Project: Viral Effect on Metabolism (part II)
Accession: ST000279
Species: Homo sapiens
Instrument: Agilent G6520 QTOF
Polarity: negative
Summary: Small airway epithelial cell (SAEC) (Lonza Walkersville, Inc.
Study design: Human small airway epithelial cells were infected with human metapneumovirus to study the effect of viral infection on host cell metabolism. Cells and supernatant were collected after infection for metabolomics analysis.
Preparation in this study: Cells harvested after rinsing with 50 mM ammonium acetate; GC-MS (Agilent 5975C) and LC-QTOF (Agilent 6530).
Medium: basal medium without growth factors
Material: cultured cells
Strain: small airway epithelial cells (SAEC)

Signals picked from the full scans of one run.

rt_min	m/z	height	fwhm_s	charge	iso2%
30.47	255.027	1.6e3	25	-	-
30.47	434.295	1.2e3	13	-	-
30.55	254.022	1.0e3	10	-	-
30.57	210.927	1.8e3	22	-	-
30.60	459.311	1.3e3	36	-	-
30.62	194.930	1.5e3	9	-	-
30.63	248.051	1.6e3	24	-	-
30.63	291.106	1.1e3	6	-	-
30.63	361.192	1.0e3	11	-	-
30.65	344.994	1.2e3	13	-	-
30.67	261.058	1.9e3	10	-	-
30.68	262.074	1.6e3	120	-	-
30.68	286.048	1.1e3	69	-	-
30.68	194.057	1.1e3	75	-	-
30.70	204.913	1.0e3	41	-	-
30.73	544.965	1.5e3	154	-	-
30.73	448.267	1.1e3	9	-	-
30.75	390.249	1.1e3	39	-	-
30.77	194.938	1.6e3	14	-	-
30.77	195.036	1.0e3	56	-	-
30.80	365.112	1.2e3	10	-	-
30.80	196.994	1.2e3	14	-	-
30.80	336.898	1.2e3	32	-	-
30.80	706.993	1.0e3	43	-	-
30.82	210.929	1.6e3	11	-	-
30.82	434.287	1.0e3	21	-	-
30.85	211.064	1.6e3	83	-	-
30.85	461.289	1.1e3	10	-	-
30.88	276.047	1.3e3	10	-	-
30.88	365.259	1.1e3	19	-	-
30.88	269.247	9.8e2	22	-	-
30.92	365.108	1.5e3	55	-	-
30.92	250.031	1.2e3	20	-	-
30.92	475.299	1.0e3	43	-	-
30.93	344.991	1.4e3	8	-	-
30.95	253.073	2.9e3	10	-	-
30.95	194.935	1.6e3	21	-	-
30.97	248.047	1.4e3	10	-	-
31.00	580.962	1.0e3	115	-	-
31.02	255.027	1.7e3	28	-	-
31.02	461.292	1.1e3	101	-	-
31.03	210.925	1.8e3	17	-	-
31.05	307.012	1.8e3	112	-	-
31.07	263.044	2.0e3	18	-	-
31.08	196.998	1.2e3	17	-	-
31.10	418.251	9.8e2	50	-	-
31.12	780.027	1.0e3	238	-	-
31.13	230.991	2.9e3	40	-	-
31.13	334.144	1.2e3	108	-	-
31.15	248.050	1.4e3	4	-	-
31.15	336.897	1.1e3	41	-	-
31.15	434.293	1.0e3	20	-	-
31.18	192.069	1.2e3	35	-	-
31.20	344.989	1.3e3	13	-	-
31.20	156.952	1.3e3	17	-	-
31.20	530.965	1.1e3	135	-	-
31.20	191.017	1.1e3	7	-	-
31.22	132.996	1.6e3	140	-	-
31.22	269.043	1.3e3	22	-	-
31.22	287.099	1.0e3	8	-	-
31.23	448.262	1.1e3	31	-	-
31.23	326.021	1.0e3	53	-	-
31.25	288.909	1.2e3	101	-	-
31.27	292.889	1.5e3	10	-	-
31.28	225.079	2.0e3	163	-	-
31.28	407.278	1.5e3	147	-	-
31.28	233.924	1.2e3	87	-	-
31.38	255.025	2.0e3	5	-	-
31.38	156.949	1.2e3	18	-	-
31.38	365.260	1.1e3	31	-	-
31.40	263.040	2.3e3	47	-	-
31.40	291.099	1.3e3	36	-	-
31.40	263.103	1.2e3	49	-	-
31.42	316.063	1.1e3	41	-	-
31.43	194.058	1.1e3	20	-	-
31.45	337.235	1.5e3	182	-	-
31.48	327.015	2.0e3	63	-	-
31.50	248.051	1.5e3	13	-	-
31.50	291.101	1.4e3	33	-	-
31.53	255.028	1.4e3	13	-	-
31.55	311.169	1.2e3	50	-	-
31.57	365.255	9.9e2	11	-	-
31.60	194.937	1.6e3	22	-	-
31.62	220.065	1.5e3	86	-	-
31.65	344.990	1.4e3	19	-	-
31.67	230.991	2.7e3	44	-	-
31.67	156.952	1.3e3	11	-	-
31.68	210.929	1.8e3	12	-	-
31.68	291.097	1.3e3	12	-	-
31.68	448.261	1.0e3	39	-	-
31.70	269.044	1.2e3	79	-	-
31.72	116.999	1.1e3	116	-	-
31.72	582.366	1.0e3	33	-	-
31.73	248.049	1.7e3	21	-	-
31.75	183.008	1.3e3	92	-	-
31.75	318.148	1.2e3	89	-	-
31.75	269.250	1.1e3	9	-	-
31.77	194.934	1.7e3	20	-	-
31.77	234.048	1.4e3	37	-	-
31.78	365.112	1.3e3	16	-	-
